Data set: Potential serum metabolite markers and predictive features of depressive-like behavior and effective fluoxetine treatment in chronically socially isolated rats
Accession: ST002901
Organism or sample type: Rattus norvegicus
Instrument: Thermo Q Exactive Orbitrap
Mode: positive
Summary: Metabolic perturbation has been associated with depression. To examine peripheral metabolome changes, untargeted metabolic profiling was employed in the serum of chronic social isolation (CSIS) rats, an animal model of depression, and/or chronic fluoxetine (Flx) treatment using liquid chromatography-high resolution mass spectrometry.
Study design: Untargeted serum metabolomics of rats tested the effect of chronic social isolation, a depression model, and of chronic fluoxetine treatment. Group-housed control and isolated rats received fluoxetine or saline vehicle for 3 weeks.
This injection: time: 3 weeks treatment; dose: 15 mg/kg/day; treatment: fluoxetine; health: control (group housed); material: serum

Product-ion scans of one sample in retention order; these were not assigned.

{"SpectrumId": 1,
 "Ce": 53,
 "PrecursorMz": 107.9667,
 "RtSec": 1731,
 "mz_array": [53.8845,54.0111,91.9517,97.8318],
 "intensity_array": [0.89,0.84,1.00,0.87]}

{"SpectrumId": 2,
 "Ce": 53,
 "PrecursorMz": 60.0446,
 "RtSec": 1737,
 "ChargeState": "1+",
 "mz_array": [60.0449,60.0561,60.0812],
 "intensity_array": [1.00,0.16,0.11]}

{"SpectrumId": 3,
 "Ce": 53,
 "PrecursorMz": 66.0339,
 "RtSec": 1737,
 "mz_array": [60.6680,66.0341],
 "intensity_array": [0.07,1.00]}

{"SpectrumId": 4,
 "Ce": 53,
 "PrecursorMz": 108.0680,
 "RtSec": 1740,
 "mz_array": [70.1802,78.5647,80.5655,92.4541],
 "intensity_array": [0.97,0.94,1.00,0.98]}

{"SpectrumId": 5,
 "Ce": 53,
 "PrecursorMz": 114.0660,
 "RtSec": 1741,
 "mz_array": [60.3117,60.8357,62.7645,76.8547,114.0664],
 "intensity_array": [0.47,0.50,0.51,0.44,1.00]}

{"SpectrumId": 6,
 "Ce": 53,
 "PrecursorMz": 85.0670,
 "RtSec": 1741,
 "mz_array": [62.5836,78.0584],
 "intensity_array": [0.89,1.00]}

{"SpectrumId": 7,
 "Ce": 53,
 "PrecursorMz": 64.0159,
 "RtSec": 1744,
 "mz_array": [53.4167,56.1895,64.0186],
 "intensity_array": [0.72,0.74,1.00]}

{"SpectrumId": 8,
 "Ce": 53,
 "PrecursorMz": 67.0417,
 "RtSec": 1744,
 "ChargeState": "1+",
 "mz_array": [50.8761,58.5834],
 "intensity_array": [0.81,1.00]}

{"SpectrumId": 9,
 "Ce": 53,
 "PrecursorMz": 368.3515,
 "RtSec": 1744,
 "mz_array": [53.9273,55.0548,69.9403,71.0989,77.0514,80.0773,91.9494,190.9523,242.7776],
 "intensity_array": [0.50,0.53,0.55,0.55,0.58,0.52,1.00,0.70,0.60]}

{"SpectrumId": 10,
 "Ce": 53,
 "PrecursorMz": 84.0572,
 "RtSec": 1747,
 "mz_array": [56.0499,61.0288],
 "intensity_array": [1.00,0.46]}

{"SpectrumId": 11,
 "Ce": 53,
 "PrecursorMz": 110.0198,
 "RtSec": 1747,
 "mz_array": [52.4257,66.8654,72.8056,89.4624,90.8336,91.9524,93.1987,98.4247],
 "intensity_array": [0.65,0.71,0.67,0.70,0.94,1.00,0.74,0.85]}

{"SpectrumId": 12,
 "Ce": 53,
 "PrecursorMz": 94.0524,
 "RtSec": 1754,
 "mz_array": [52.0186,54.0343,71.8983],
 "intensity_array": [0.61,1.00,0.78]}

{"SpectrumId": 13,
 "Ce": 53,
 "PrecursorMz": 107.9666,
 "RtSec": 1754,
 "mz_array": [58.2899,60.8527,73.6055,80.6966,90.1562],
 "intensity_array": [0.95,0.98,1.00,0.96,1.00]}

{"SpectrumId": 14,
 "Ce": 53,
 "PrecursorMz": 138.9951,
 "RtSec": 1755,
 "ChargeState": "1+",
 "mz_array": [52.0782,94.8593,102.0061,113.0151],
 "intensity_array": [0.83,0.93,1.00,0.98]}

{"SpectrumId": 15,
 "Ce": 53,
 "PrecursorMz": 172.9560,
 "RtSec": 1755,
 "mz_array": [57.8329,86.0963,97.5268,124.1452,160.8140],
 "intensity_array": [0.40,1.00,0.40,0.45,0.48]}

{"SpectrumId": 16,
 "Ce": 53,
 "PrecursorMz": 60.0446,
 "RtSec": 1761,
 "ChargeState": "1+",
 "mz_array": [60.0449,60.0812],
 "intensity_array": [1.00,0.10]}

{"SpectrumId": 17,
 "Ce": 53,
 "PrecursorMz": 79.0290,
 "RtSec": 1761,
 "mz_array": [52.0188],
 "intensity_array": [1.00]}

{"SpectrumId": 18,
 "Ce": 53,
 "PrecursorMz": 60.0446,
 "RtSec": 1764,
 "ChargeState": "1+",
 "mz_array": [58.3407],
 "intensity_array": [1.00]}

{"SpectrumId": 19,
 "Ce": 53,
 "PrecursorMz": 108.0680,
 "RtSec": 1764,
 "mz_array": [53.5495,68.5839,76.0105,94.5160],
 "intensity_array": [0.64,0.75,1.00,0.76]}

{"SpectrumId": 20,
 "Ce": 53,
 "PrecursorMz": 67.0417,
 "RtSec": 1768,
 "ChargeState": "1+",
 "mz_array": [51.4690],
 "intensity_array": [1.00]}

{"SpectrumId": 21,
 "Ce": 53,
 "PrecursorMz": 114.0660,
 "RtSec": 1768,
 "mz_array": [51.6735,84.3087,89.4496],
 "intensity_array": [0.89,0.99,1.00]}

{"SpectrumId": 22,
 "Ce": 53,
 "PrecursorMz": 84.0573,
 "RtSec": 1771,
 "mz_array": [56.0500,68.8811],
 "intensity_array": [1.00,0.39]}

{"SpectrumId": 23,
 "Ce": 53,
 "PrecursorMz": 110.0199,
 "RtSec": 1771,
 "mz_array": [83.1465,89.9298,94.7245,101.3538],
 "intensity_array": [0.94,0.88,1.00,0.92]}

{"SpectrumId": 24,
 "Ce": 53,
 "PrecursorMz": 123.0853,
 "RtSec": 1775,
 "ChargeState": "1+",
 "mz_array": [55.9696,56.0240,68.0577,68.0769,80.0498,88.0804,90.9980,95.0607,95.0686,96.0749,123.0860],
 "intensity_array": [0.05,0.05,0.07,0.06,0.14,0.06,0.07,0.10,0.14,0.06,1.00]}

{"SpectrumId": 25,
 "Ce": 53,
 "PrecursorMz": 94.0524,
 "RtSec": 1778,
 "mz_array": [51.2288,54.0343,55.6816,57.6426,62.6746,73.7540,82.6542,91.9521],
 "intensity_array": [0.60,0.98,0.57,0.84,0.64,0.67,0.71,1.00]}

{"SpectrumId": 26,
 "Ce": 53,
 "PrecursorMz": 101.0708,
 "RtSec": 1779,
 "mz_array": [58.0291,58.0777,60.0448],
 "intensity_array": [0.07,0.05,1.00]}

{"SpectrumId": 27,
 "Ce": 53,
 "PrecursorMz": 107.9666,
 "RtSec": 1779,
 "mz_array": [50.7865,52.6467,55.4777,56.6943,70.8134,74.0138,76.8239,78.3941,82.2924,104.7500],
 "intensity_array": [0.87,0.80,1.00,0.84,0.81,0.82,0.84,0.89,0.97,0.94]}

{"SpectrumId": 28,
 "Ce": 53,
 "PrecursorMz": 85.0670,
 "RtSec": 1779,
 "mz_array": [79.5720],
 "intensity_array": [1.00]}

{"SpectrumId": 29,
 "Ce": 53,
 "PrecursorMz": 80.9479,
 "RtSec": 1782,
 "mz_array": [53.9980,54.0344,61.9693],
 "intensity_array": [0.17,1.00,0.04]}

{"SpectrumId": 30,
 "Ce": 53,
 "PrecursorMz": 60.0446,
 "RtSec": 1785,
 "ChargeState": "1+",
 "mz_array": [60.0448,60.0561,60.0812],
 "intensity_array": [1.00,0.13,0.16]}

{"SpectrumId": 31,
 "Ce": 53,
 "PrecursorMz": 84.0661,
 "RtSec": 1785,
 "mz_array": [56.0500,76.9777],
 "intensity_array": [1.00,0.51]}

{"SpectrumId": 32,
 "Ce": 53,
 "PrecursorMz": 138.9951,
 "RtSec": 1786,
 "mz_array": [53.5525,56.4883,60.5437,62.8438,66.4965,95.4130,115.2940],
 "intensity_array": [0.73,0.73,1.00,0.78,0.74,0.97,0.86]}

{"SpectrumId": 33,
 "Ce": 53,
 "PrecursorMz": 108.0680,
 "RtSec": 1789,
 "mz_array": [55.7897,55.7964,56.1055,56.3100,56.7852,59.8346,62.0370,82.7382,91.9507],
 "intensity_array": [0.52,0.49,0.55,0.44,0.48,0.55,0.53,0.60,1.00]}

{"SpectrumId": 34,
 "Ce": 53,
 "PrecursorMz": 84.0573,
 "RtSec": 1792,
 "mz_array": [50.4913,55.4595,56.0501,56.3253,70.7838],
 "intensity_array": [0.52,0.53,1.00,0.56,0.65]}

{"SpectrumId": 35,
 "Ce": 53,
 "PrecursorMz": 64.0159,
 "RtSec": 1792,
 "mz_array": [50.4030,54.8242,57.2227,58.9493,59.2193,64.0185],
 "intensity_array": [0.46,0.50,0.41,0.42,0.54,1.00]}

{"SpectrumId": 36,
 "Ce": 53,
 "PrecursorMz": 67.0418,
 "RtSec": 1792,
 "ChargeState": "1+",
 "mz_array": [50.7559,56.2499],
 "intensity_array": [1.00,0.91]}

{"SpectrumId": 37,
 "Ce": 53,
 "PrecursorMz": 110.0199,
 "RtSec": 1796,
 "mz_array": [57.2310,58.6999,86.8199,102.4514],
 "intensity_array": [0.82,0.92,0.93,1.00]}

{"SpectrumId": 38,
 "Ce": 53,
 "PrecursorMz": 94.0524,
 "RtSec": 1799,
 "mz_array": [53.8335,54.0344,73.2529,75.5304,78.7872],
 "intensity_array": [0.53,1.00,0.68,0.59,0.67]}

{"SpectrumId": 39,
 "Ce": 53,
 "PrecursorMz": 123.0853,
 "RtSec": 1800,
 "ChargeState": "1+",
 "mz_array": [69.9335,80.0496,95.0611,95.0686,96.0748,123.0860],
 "intensity_array": [0.09,0.21,0.08,0.11,0.14,1.00]}

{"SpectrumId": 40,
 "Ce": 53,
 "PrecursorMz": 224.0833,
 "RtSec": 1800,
 "mz_array": [56.9427,60.9988,61.9775,72.9374,90.9480,108.9583,113.9641,125.0161,131.9748,141.9593,150.1659,154.9911,159.9697],
 "intensity_array": [1.00,0.06,0.07,0.83,0.27,0.08,0.61,0.10,0.32,0.09,0.08,0.10,0.15]}

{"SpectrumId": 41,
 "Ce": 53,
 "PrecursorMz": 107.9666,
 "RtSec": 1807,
 "mz_array": [59.5393,60.0600,66.8076,77.7651],
 "intensity_array": [0.89,0.96,0.90,1.00]}

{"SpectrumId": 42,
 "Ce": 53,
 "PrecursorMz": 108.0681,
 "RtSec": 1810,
 "mz_array": [53.4289,66.2722,77.9570,80.0496,80.2988,84.3756],
 "intensity_array": [0.67,0.70,1.00,0.82,0.94,0.74]}

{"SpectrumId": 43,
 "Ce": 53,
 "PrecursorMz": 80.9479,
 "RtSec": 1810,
 "mz_array": [53.9980,54.0344,70.0202],
 "intensity_array": [0.22,1.00,0.04]}

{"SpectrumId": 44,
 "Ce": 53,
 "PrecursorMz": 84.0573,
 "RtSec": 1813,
 "mz_array": [56.0499,72.9852],
 "intensity_array": [1.00,0.33]}

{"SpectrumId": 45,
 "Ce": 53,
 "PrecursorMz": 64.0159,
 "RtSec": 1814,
 "mz_array": [52.7801,53.9239,54.2250,55.3458,55.5559,55.8805,57.8619,58.0230,58.1958,58.9493,60.1251,60.3429,61.3136,64.0187],
 "intensity_array": [0.83,0.84,0.87,0.76,0.86,0.90,0.85,0.83,0.80,0.77,0.91,0.79,1.00,0.93]}

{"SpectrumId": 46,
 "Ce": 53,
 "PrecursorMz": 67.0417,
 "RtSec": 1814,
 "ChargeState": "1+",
 "mz_array": [50.5459,55.3109,56.2165],
 "intensity_array": [0.79,1.00,0.95]}

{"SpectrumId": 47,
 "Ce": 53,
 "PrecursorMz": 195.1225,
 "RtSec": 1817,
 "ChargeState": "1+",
 "mz_array": [55.7088,70.0089,72.2473,78.2493,189.6798],
 "intensity_array": [0.69,0.97,0.84,0.85,1.00]}

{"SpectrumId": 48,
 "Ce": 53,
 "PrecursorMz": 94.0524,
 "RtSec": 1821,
 "mz_array": [53.9022,54.0343,57.9645],
 "intensity_array": [0.52,1.00,0.61]}

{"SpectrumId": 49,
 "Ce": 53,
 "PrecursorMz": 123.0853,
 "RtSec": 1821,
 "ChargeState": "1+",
 "mz_array": [62.9522,68.0577,73.9000,80.0499,95.0685,96.0750,123.0859],
 "intensity_array": [0.05,0.06,0.06,0.08,0.10,0.10,1.00]}

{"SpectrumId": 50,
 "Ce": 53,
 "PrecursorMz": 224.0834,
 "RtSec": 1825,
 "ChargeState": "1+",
 "mz_array": [50.9337,56.9427,72.9374,88.0466,90.9481,113.9637,114.0409,125.0160,131.9749,154.9909,159.9698],
 "intensity_array": [0.07,1.00,0.92,0.09,0.24,0.56,0.11,0.24,0.34,0.10,0.17]}

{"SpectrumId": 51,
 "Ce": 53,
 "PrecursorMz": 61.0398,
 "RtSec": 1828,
 "mz_array": [55.3530,59.4440,61.0401],
 "intensity_array": [0.03,0.03,1.00]}

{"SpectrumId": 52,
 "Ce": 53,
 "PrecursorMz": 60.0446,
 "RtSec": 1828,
 "mz_array": [52.2016,54.0002,60.0449],
 "intensity_array": [0.01,0.01,1.00]}

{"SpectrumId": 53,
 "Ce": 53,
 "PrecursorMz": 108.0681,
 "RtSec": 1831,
 "mz_array": [54.5023,56.1999,62.0935,68.3270,73.4068,97.3797,104.9216],
 "intensity_array": [1.00,0.80,0.79,0.96,0.94,1.00,0.97]}

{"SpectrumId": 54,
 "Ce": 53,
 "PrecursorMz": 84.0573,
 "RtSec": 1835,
 "mz_array": [53.7844,53.8765,56.0499,56.8223,59.6767],
 "intensity_array": [0.49,0.54,1.00,0.64,0.55]}

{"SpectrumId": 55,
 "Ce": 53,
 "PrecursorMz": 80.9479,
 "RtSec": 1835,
 "mz_array": [53.9979,54.0344],
 "intensity_array": [0.16,1.00]}

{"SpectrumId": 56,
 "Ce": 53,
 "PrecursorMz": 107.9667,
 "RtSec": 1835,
 "mz_array": [60.8457,68.5293,72.7475,74.6124,86.2838,100.8659],
 "intensity_array": [1.00,0.83,0.88,0.82,0.84,0.98]}

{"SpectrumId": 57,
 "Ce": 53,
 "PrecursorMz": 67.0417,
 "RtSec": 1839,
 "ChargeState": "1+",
 "mz_array": [66.0341,67.0294],
 "intensity_array": [1.00,0.89]}

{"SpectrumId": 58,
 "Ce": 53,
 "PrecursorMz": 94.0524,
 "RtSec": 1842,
 "mz_array": [51.1125,54.0343,70.2403,89.2303],
 "intensity_array": [0.65,1.00,0.57,0.79]}

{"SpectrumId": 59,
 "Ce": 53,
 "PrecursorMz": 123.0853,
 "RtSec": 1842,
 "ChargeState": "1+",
 "mz_array": [71.0956,80.0499,95.0605,96.0752,123.0860],
 "intensity_array": [0.08,0.11,0.08,0.13,1.00]}

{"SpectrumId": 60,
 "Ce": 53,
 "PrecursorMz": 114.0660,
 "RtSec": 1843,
 "mz_array": [56.6146,81.8947,114.0661],
 "intensity_array": [0.57,0.61,1.00]}
